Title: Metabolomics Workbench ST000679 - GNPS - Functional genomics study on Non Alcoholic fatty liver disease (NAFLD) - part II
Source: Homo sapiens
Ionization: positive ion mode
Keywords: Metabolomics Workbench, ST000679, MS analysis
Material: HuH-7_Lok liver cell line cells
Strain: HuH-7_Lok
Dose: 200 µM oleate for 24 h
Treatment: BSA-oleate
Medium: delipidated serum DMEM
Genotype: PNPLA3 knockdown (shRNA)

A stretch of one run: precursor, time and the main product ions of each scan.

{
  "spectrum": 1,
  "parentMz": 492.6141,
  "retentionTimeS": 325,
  "peakList": [[102.131, 999], [177.110, 221], [195.122, 955], [236.235, 255], [335.285, 531], [419.225, 255], [475.275, 271], [475.293, 271], [475.321, 620], [475.421, 181]]
}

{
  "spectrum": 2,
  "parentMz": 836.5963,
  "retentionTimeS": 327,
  "peakList": [[184.073, 90], [494.492, 38], [512.504, 73], [649.522, 107], [650.521, 178], [651.525, 999], [778.536, 794]]
}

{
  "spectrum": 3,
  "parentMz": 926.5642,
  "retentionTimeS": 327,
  "peakList": [[603.540, 33], [627.537, 34], [649.517, 999], [909.545, 131], [926.573, 207]]
}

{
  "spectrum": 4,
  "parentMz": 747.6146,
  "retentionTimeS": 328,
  "peakList": [[184.073, 257], [575.501, 81], [689.561, 999]]
}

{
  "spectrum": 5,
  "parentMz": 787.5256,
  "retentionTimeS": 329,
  "peakList": [[184.073, 65], [601.508, 15], [602.520, 104], [646.490, 89], [668.429, 17], [704.527, 22], [728.523, 28], [729.529, 348], [730.536, 19], [787.535, 999]]
}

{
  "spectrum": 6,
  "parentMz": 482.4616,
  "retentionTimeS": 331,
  "peakList": [[224.236, 41], [236.236, 324], [252.267, 59], [254.247, 45], [264.269, 502], [282.275, 63], [446.435, 60], [464.447, 999], [465.378, 141], [482.455, 216]]
}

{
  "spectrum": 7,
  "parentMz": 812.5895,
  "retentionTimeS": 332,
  "peakList": [[184.072, 98], [339.289, 35], [340.293, 51], [625.519, 123], [626.520, 206], [627.527, 999], [754.537, 573]]
}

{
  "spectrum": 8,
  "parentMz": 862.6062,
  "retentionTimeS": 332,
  "peakList": [[184.073, 101], [804.553, 999], [862.609, 219]]
}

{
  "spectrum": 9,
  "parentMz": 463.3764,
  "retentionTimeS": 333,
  "peakList": [[139.081, 41], [165.089, 82], [177.094, 125], [193.091, 56], [380.205, 44], [399.368, 115], [427.336, 52], [430.094, 52], [445.367, 638], [463.382, 999]]
}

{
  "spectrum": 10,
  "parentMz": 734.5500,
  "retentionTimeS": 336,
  "peakList": [[184.072, 117], [185.077, 42], [186.077, 44], [187.080, 12], [313.276, 7], [549.486, 118], [593.466, 26], [732.214, 6], [732.536, 6], [734.553, 999]]
}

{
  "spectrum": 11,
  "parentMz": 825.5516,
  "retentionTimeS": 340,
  "peakList": [[86.062, 34], [184.074, 107], [339.293, 80], [340.294, 52], [625.517, 999], [626.525, 221], [639.532, 37], [640.531, 62], [808.553, 411]]
}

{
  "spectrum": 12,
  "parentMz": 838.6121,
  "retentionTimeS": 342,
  "peakList": [[184.072, 116], [780.553, 999], [838.605, 292]]
}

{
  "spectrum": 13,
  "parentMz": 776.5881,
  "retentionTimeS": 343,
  "peakList": [[184.073, 188], [339.290, 339], [340.293, 319], [718.539, 999], [758.547, 32], [776.579, 633]]
}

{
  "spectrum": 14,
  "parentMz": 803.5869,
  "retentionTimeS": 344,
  "peakList": [[184.073, 97], [219.174, 999], [220.178, 767], [221.180, 188], [619.474, 36], [620.473, 281], [730.474, 38], [744.468, 333], [745.561, 124], [786.533, 359]]
}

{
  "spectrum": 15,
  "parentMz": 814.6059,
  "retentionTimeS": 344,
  "peakList": [[184.073, 114], [756.554, 999], [814.601, 282]]
}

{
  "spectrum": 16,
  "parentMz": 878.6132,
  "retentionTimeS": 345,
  "peakList": [[313.274, 54], [601.519, 999], [861.549, 151]]
}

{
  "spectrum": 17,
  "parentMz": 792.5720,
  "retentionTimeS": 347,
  "peakList": [[184.073, 58], [339.290, 999], [757.541, 69], [775.548, 257], [792.562, 526]]
}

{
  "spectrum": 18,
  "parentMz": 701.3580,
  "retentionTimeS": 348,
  "peakList": [[184.072, 189], [559.467, 107], [560.473, 999]]
}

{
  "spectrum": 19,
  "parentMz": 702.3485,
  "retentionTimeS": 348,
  "peakList": [[184.074, 999], [250.246, 39], [547.485, 72], [560.459, 43], [561.485, 392], [573.490, 59], [685.565, 224]]
}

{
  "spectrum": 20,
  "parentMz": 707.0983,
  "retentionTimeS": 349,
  "peakList": [[124.999, 30], [184.073, 999], [185.075, 109], [186.077, 47]]
}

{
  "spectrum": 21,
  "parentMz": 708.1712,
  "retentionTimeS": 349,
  "peakList": [[125.000, 30], [184.073, 999], [185.076, 258], [186.077, 90]]
}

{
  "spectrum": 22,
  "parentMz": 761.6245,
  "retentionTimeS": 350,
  "peakList": [[184.072, 254], [576.504, 90], [703.575, 999]]
}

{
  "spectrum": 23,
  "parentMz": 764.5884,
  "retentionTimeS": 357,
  "peakList": [[184.073, 281], [337.274, 73], [579.524, 103], [623.505, 927], [706.540, 999]]
}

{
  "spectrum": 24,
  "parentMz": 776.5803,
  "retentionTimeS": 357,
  "peakList": [[184.073, 173], [591.533, 6], [635.500, 42], [718.537, 165], [776.578, 999]]
}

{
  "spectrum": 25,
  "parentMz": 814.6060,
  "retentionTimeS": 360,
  "peakList": [[184.073, 114], [627.531, 40], [628.537, 62], [629.540, 354], [756.553, 999]]
}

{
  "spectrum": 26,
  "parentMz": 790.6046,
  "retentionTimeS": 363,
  "peakList": [[184.073, 140], [369.350, 31], [649.511, 31], [732.555, 999], [790.608, 186]]
}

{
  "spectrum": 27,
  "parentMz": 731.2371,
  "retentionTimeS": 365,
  "peakList": [[184.073, 999], [185.077, 139], [706.597, 38], [727.572, 41], [728.578, 80], [729.574, 40]]
}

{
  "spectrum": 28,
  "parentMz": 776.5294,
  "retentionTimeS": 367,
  "peakList": [[184.072, 38], [591.534, 102], [604.539, 51], [635.504, 677], [776.533, 999]]
}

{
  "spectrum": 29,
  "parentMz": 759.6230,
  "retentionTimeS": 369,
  "peakList": [[86.097, 41], [125.000, 102], [184.073, 999], [184.962, 54], [185.075, 411], [757.150, 167]]
}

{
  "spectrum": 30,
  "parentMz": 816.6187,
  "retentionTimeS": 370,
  "peakList": [[184.072, 136], [627.530, 31], [758.569, 999], [782.569, 47], [783.577, 34], [816.617, 275]]
}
